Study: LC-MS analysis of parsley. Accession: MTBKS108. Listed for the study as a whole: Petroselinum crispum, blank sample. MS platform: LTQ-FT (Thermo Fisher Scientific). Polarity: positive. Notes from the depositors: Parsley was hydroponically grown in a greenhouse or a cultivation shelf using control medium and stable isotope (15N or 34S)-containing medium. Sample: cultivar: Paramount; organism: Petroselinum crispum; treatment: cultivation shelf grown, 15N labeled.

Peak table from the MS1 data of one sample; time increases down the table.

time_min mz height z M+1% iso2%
63.78 705.181 4.8e4 - - -
63.84 317.281 2.0e5 - - -
63.84 1340.341 8.5e4 - - -
63.84 747.090 2.1e4 - - -
63.97 365.195 1.4e5 1 18 -
63.97 1007.491 7.3e4 1 57 -
63.97 347.184 3.0e4 - - -
63.97 1009.515 2.2e4 - - -
64.53 750.204 2.4e4 - - -
64.60 1161.373 3.8e4 - - -
64.67 1004.515 2.4e4 - - -
64.71 679.254 3.9e4 - - -
64.79 705.179 3.7e4 1 36 -
64.79 1124.583 3.2e4 - - -
65.01 261.111 2.0e4 - - -
65.08 631.331 2.0e5 1 37 -
65.08 687.298 1.0e5 1 39 -
65.08 487.289 9.7e4 1 27 -
65.08 469.279 9.7e4 - - -
65.08 671.323 8.8e4 - - -
65.08 325.237 8.7e4 - - -
65.14 811.244 1.3e5 1 49 -
65.14 1005.485 3.9e4 1 64 -
65.23 537.264 1.5e5 1 35 -
65.23 614.325 4.0e4 - - -
65.23 560.322 2.3e4 - - -
65.32 646.266 2.0e5 - - -
65.32 777.259 1.9e5 1 35 -
65.32 679.254 5.5e4 1 45 -
65.32 662.260 4.4e4 - - -
65.32 1161.367 3.2e4 2 113 -
65.32 962.242 2.7e4 - - -
65.51 672.265 4.1e4 - - -
65.70 240.232 5.9e4 - - -
65.92 962.254 2.3e4 - - -
66.13 667.238 6.5e4 1 49 -
66.13 977.480 4.6e4 - - -
66.19 1019.489 6.0e4 1 53 -
66.19 811.240 2.9e4 - - -
66.31 666.368 2.4e4 - - -
66.36 649.342 5.4e4 1 45 -
66.51 562.068 2.3e4 - - -
66.51 673.217 2.2e4 - - -
66.51 677.024 2.1e4 - - -
66.56 1315.677 3.2e4 - - -
66.56 267.552 3.0e4 - - -
66.62 228.065 1.9e5 1 15 -
66.62 750.206 2.9e4 - - -
66.62 612.644 2.3e4 - - -
66.62 1161.357 2.1e4 - - -
66.69 967.421 3.1e4 - - -
66.69 1125.337 2.6e4 - - -
66.69 561.195 2.3e4 - - -
66.69 748.643 2.2e4 - - -
66.75 769.400 4.6e4 1 44 -
66.75 843.099 3.3e4 - - -
66.75 541.133 3.1e4 - - -
66.75 516.973 2.6e4 - - -
66.81 663.259 3.5e4 - - -
66.90 1016.005 3.0e4 - - -
66.94 1353.679 6.3e4 - - -
66.94 1015.761 3.1e4 - - -
67.16 1371.742 3.2e4 - - -
67.31 1028.796 4.1e4 1 65 -
67.37 637.307 6.8e4 - - -
67.46 991.495 4.4e4 - - -
67.53 1029.049 5.6e4 1 27 -
67.53 1028.549 2.3e4 - - -
67.59 1029.299 6.0e4 - - -
67.65 562.953 3.2e4 - - -
67.71 964.826 3.4e4 - - -
67.71 562.072 2.4e4 - - -
67.71 747.090 2.3e4 - - -
67.77 1124.114 2.6e4 - - -
67.77 561.196 2.4e4 - - -
67.82 202.026 6.3e4 - - -
67.82 258.076 5.0e4 - - -
67.82 614.338 4.4e4 - - -
67.82 1029.799 3.9e4 - - -
67.82 519.212 3.0e4 - - -
67.82 614.740 2.6e4 - - -
67.82 675.750 2.1e4 - - -
67.82 847.062 2.1e4 - - -
67.85 1029.552 4.6e4 - - -
67.85 560.322 2.8e4 - - -
67.85 978.502 2.4e4 - - -
67.85 985.682 2.4e4 - - -
67.85 959.683 2.3e4 - - -
67.89 978.087 3.7e4 - - -
67.95 967.413 2.8e4 - - -
67.95 977.684 2.4e4 - - -
67.95 985.468 2.1e4 - - -
67.95 677.022 2.1e4 - - -
68.00 989.079 3.4e4 - - -
68.00 988.871 3.1e4 - - -
68.00 989.274 2.6e4 - - -
68.06 988.670 2.7e4 - - -
68.06 516.975 2.2e4 - - -
68.06 985.874 2.0e4 - - -
68.12 985.671 2.9e4 - - -
68.12 352.251 2.1e4 - - -
68.18 978.288 2.9e4 - - -
68.18 839.438 2.2e4 - - -
68.23 988.471 2.2e4 - - -
68.27 978.493 2.7e4 - - -
68.38 977.889 3.1e4 - - -
68.44 587.242 2.0e5 1 41 -
68.44 586.243 2.5e4 - - -
68.63 313.237 2.2e4 - - -
68.63 985.684 2.0e4 - - -
68.77 673.340 2.0e4 - - -
68.83 651.358 1.5e5 1 35 -
68.83 668.385 5.4e4 1 35 -
68.83 633.346 3.8e4 - - -
68.83 329.281 3.0e4 - - -
68.83 689.310 2.0e4 - - -
68.89 262.217 2.1e4 - - -
68.94 589.259 2.6e4 - - -
68.99 1120.605 2.2e4 - - -
69.17 1021.743 5.8e4 - - -
69.17 1026.487 2.2e4 - - -
69.17 291.195 2.1e4 - - -
69.21 1020.742 3.8e4 - - -
69.21 959.687 2.2e4 - - -
69.26 1024.985 1.2e5 2 102 -
69.26 1011.257 1.1e5 2 167 -
69.26 1024.736 8.1e4 2 124 -
69.26 1020.995 7.6e4 2 102 -
69.26 1024.482 4.2e4 - - -
69.26 967.420 2.9e4 - - -
69.26 674.007 2.4e4 - - -
69.26 959.673 2.3e4 - - -
69.26 1010.758 2.1e4 - - -
69.33 1011.507 1.8e5 2 90 -
69.33 1021.242 9.5e4 1 39 -
69.33 1011.006 6.3e4 - - -
69.33 750.207 3.2e4 - - -
69.33 517.718 3.0e4 - - -
69.33 1020.496 2.7e4 - - -
69.33 519.211 2.6e4 - - -
69.33 612.645 2.5e4 - - -
69.33 1127.649 2.5e4 - - -
69.38 964.825 3.2e4 - - -
69.44 1124.097 2.6e4 - - -
69.44 1127.630 2.0e4 - - -
69.52 618.423 3.1e4 - - -
69.52 632.364 2.6e4 - - -
69.59 653.292 5.0e4 1 41 -
69.63 579.315 4.9e4 1 33 -
69.63 1353.353 4.7e4 - - -
69.63 597.327 4.1e4 - - -
69.63 649.280 3.5e4 1 36 -
69.70 309.206 2.4e4 - - -
69.76 637.310 1.1e5 1 35 -
69.89 977.478 4.4e4 - - -
70.20 228.196 9.1e4 1 15 -
70.20 245.081 3.8e4 - - -
70.20 229.179 3.6e4 - - -
70.50 651.320 5.2e4 1 42 -
70.50 485.287 4.9e4 - - -
70.56 287.091 2.2e4 - - -
70.65 1117.257 4.5e4 2 134 -
70.69 1113.514 4.7e4 - - -
70.69 1113.266 4.2e4 2 137 -
70.69 1114.031 3.5e4 - - -
70.69 652.158 2.5e4 - - -
70.69 1120.598 2.5e4 - - -
70.74 1103.781 1.6e5 2 137 -
70.74 1103.530 9.5e4 - - -
70.74 1103.274 4.6e4 - - -
70.74 1117.006 3.5e4 2 208 -
70.74 750.204 2.3e4 - - -
70.80 617.419 8.5e4 1 50 -
70.94 586.244 5.1e4 - - -
71.25 232.036 9.0e4 - - -
71.25 217.013 6.8e4 - - -
71.25 731.268 4.9e4 - - -
71.25 402.554 4.6e4 - - -
71.25 246.053 3.3e4 - - -
71.25 394.568 2.4e4 - - -
71.35 387.549 5.8e4 - - -
71.35 379.562 4.9e4 - - -
71.40 467.070 7.0e4 - - -
71.40 560.325 5.1e4 - - -
71.40 614.739 5.0e4 - - -
71.40 561.196 4.7e4 - - -
71.40 748.643 4.6e4 - - -
71.40 847.065 4.0e4 - - -
71.48 452.064 1.2e5 2 62 -
71.48 372.543 1.0e5 2 47 -
71.48 964.830 6.6e4 - - -
71.48 297.562 6.2e4 - - -
71.48 967.417 5.4e4 - - -
71.48 516.973 5.0e4 - - -
71.48 341.250 3.9e4 - - -
71.53 964.819 7.9e4 - - -
71.53 562.954 7.5e4 - - -
71.53 519.212 7.2e4 - - -
71.53 517.718 7.1e4 - - -
71.53 677.021 6.9e4 - - -
71.53 364.558 6.6e4 - - -
71.53 959.676 6.4e4 - - -
71.53 1120.617 6.1e4 - - -
71.53 750.205 5.9e4 - - -
71.53 612.646 5.6e4 - - -
71.53 174.031 4.2e4 - - -
71.53 560.082 4.1e4 - - -
71.53 385.071 4.0e4 - - -
71.53 613.691 3.9e4 - - -
71.53 481.134 3.9e4 - - -
71.53 518.463 3.4e4 - - -
71.53 518.090 3.3e4 - - -
71.58 285.035 7.1e4 - - -
71.58 562.074 4.2e4 - - -
71.58 343.266 3.2e4 - - -
71.58 966.129 2.6e4 - - -
71.58 216.042 2.5e4 - - -
71.63 466.185 7.5e4 - - -
71.63 574.206 7.2e4 - - -
71.63 675.751 4.0e4 - - -
71.69 699.355 2.0e5 - - -
71.69 715.328 1.9e5 1 36 -
71.69 704.332 1.1e5 2 69 -
71.69 474.171 8.0e4 - - -
71.69 730.287 6.7e4 - - -
71.69 731.290 6.6e4 - - -
71.69 696.846 6.1e4 - - -
71.69 261.221 4.8e4 - - -
71.69 335.256 3.4e4 - - -
71.69 703.466 2.7e4 - - -
72.09 279.093 3.0e4 - - -
72.17 745.506 2.2e4 - - -
72.27 405.096 4.4e4 - - -
72.31 587.242 8.0e4 1 32 -
72.31 327.271 3.3e4 - - -
72.38 432.237 9.1e4 1 24 -
72.38 409.162 8.3e4 1 30 -
72.38 795.333 5.9e4 1 41 -
72.38 267.123 5.2e4 - - -
72.38 418.222 4.1e4 - - -
72.38 209.081 3.9e4 - - -
72.38 285.133 3.1e4 - - -
72.38 612.644 2.1e4 - - -
72.52 249.206 1.1e5 - - -
72.59 271.188 7.4e4 - - -
72.85 307.226 9.5e4 - - -
72.85 749.403 6.5e4 2 98 -
72.85 514.249 5.8e4 - - -
72.85 1026.484 5.4e4 - - -
72.90 955.564 1.6e5 - - -
72.90 1011.525 1.3e5 1 54 -
72.90 233.190 6.8e4 - - -
72.90 541.208 3.6e4 - - -
72.95 491.299 5.9e4 - - -
73.06 967.425 1.1e5 - - -
73.06 694.398 8.9e4 - - -
73.06 481.134 8.8e4 - - -
73.10 750.207 1.4e5 - - -
73.10 614.740 1.3e5 - - -
73.10 962.250 1.2e5 - - -
73.10 560.322 1.1e5 - - -
73.10 561.197 1.1e5 - - -
73.10 516.973 1.0e5 - - -
73.10 747.089 9.1e4 - - -
73.10 518.836 7.6e4 - - -
73.10 518.464 7.1e4 - - -
73.16 962.239 1.4e5 - - -
73.16 964.830 1.4e5 - - -
73.16 843.098 1.4e5 - - -
73.16 677.023 8.3e4 - - -
73.22 519.213 1.4e5 - - -
73.22 650.173 1.3e5 2 106 -
73.22 612.646 9.1e4 - - -
73.45 1122.362 4.1e4 - - -
73.59 477.273 1.4e5 - - -
73.85 614.340 4.0e4 - - -
73.92 521.341 6.7e4 - - -
73.92 381.311 2.7e4 - - -
73.99 651.152 6.9e4 - - -
73.99 487.288 6.7e4 1 26 -
73.99 504.315 4.7e4 - - -
73.99 325.237 4.1e4 - - -
73.99 509.270 3.1e4 - - -
73.99 525.245 2.4e4 - - -
73.99 260.177 2.1e4 - - -
74.13 387.180 2.8e4 - - -
74.83 371.327 5.0e4 - - -
74.83 713.257 2.8e4 - - -
74.83 745.510 2.1e4 - - -
75.12 645.248 1.7e5 1 37 -
75.20 750.202 6.7e4 - - -
75.20 677.019 4.4e4 - - -
75.27 614.334 1.1e5 - - -
75.27 328.118 9.4e4 - - -
75.27 878.231 8.0e4 - - -
75.27 962.243 6.7e4 - - -
75.27 1120.619 5.3e4 - - -
75.27 311.221 5.1e4 - - -
75.27 518.464 4.4e4 - - -
75.27 355.078 4.0e4 - - -
75.27 325.255 2.5e4 - - -
75.27 381.244 2.2e4 - - -
75.33 573.174 1.7e5 1 34 -
75.33 244.060 1.2e5 - - -
75.33 612.653 9.9e4 - - -
75.33 490.132 9.4e4 2 84 -
75.33 562.952 7.0e4 - - -
75.33 964.828 6.6e4 - - -
75.33 517.719 6.0e4 - - -
75.33 293.210 3.8e4 - - -
75.33 286.083 3.1e4 - - -
75.41 813.731 9.3e4 - - -
75.41 1124.113 4.1e4 - - -
75.41 673.220 3.7e4 - - -
75.41 519.584 2.1e4 - - -
75.46 751.235 1.5e5 1 42 -
75.46 767.208 1.5e5 - - -
75.52 517.186 1.5e5 1 34 -
75.52 711.242 9.1e4 1 43 -
75.52 323.127 3.9e4 - - -
75.52 625.358 2.9e4 - - -
75.58 607.347 5.7e4 - - -
75.58 660.396 3.5e4 - - -
75.74 449.252 2.6e4 - - -
75.92 355.284 8.4e4 - - -
75.92 615.404 7.4e4 1 50 -
75.98 517.337 9.6e4 1 22 -
75.98 717.345 9.4e4 1 44 -
75.98 701.371 9.2e4 - - -
75.98 499.326 8.3e4 1 30 -
76.03 293.210 4.8e4 - - -
76.08 560.321 3.5e4 - - -
76.14 402.357 1.3e5 1 23 -
76.14 1120.611 2.9e4 - - -
76.14 518.837 2.1e4 - - -
76.20 262.193 1.2e5 - - -
76.20 614.342 6.5e4 - - -
76.20 441.325 6.1e4 - - -
76.20 220.169 4.0e4 - - -
76.20 146.096 3.3e4 - - -
76.20 164.120 2.1e4 - - -
76.31 959.679 3.5e4 - - -
76.44 715.273 1.7e5 1 40 -
76.44 591.221 4.3e4 - - -
76.44 732.300 3.7e4 - - -
76.44 190.050 2.0e4 - - -
76.63 614.332 3.9e4 - - -
76.76 187.182 1.7e5 1 11 -
76.76 329.005 3.1e4 - - -
76.76 745.509 2.7e4 - - -
76.76 228.208 2.3e4 - - -
76.83 327.007 3.5e4 - - -
76.97 545.250 1.4e5 1 30 -
76.97 529.276 1.3e5 1 31 -
76.97 524.322 6.6e4 - - -
77.12 327.271 5.2e4 - - -
77.26 518.323 2.5e4 - - -
77.33 843.100 3.0e4 - - -
77.49 679.389 1.1e5 - - -
77.49 549.373 1.1e5 1 37 -
77.49 587.242 5.6e4 - - -
77.49 696.417 5.4e4 - - -
77.49 274.193 3.3e4 - - -
77.55 489.308 2.0e5 1 26 -
77.55 471.294 2.0e5 1 25 -
77.55 506.332 1.5e5 1 26 -
77.55 327.255 1.0e5 - - -
77.55 527.260 5.7e4 - - -
77.55 511.286 4.3e4 - - -
77.55 521.264 3.0e4 - - -
77.69 194.094 4.3e4 - - -
77.74 1120.628 2.7e4 - - -
77.78 271.060 3.2e4 - - -
77.86 652.156 2.4e4 - - -
77.90 1113.783 1.2e5 - - -
77.90 1128.514 6.3e4 - - -
77.90 1113.545 6.1e4 - - -
77.90 517.719 3.3e4 - - -
77.90 1123.772 3.1e4 - - -
77.90 673.221 2.7e4 - - -
77.90 612.647 2.6e4 - - -
77.90 677.021 2.5e4 - - -
77.94 1128.256 8.0e4 - - -
77.94 1128.762 4.3e4 - - -
77.94 562.952 4.2e4 - - -
77.94 962.245 3.9e4 - - -
77.94 959.683 3.2e4 - - -
77.94 1129.021 2.8e4 - - -
77.94 1122.370 2.8e4 - - -
77.98 563.833 2.1e4 - - -
78.25 337.273 1.9e5 1 23 -
78.25 837.503 6.8e4 - - -
78.25 478.292 6.7e4 - - -
78.25 397.177 5.2e4 - - -
78.33 359.221 2.0e5 1 29 -
78.33 381.204 1.0e5 1 24 -
78.33 739.416 4.7e4 - - -
78.33 284.331 2.3e4 - - -
78.40 561.196 2.9e4 - - -
78.47 615.405 4.0e4 - - -
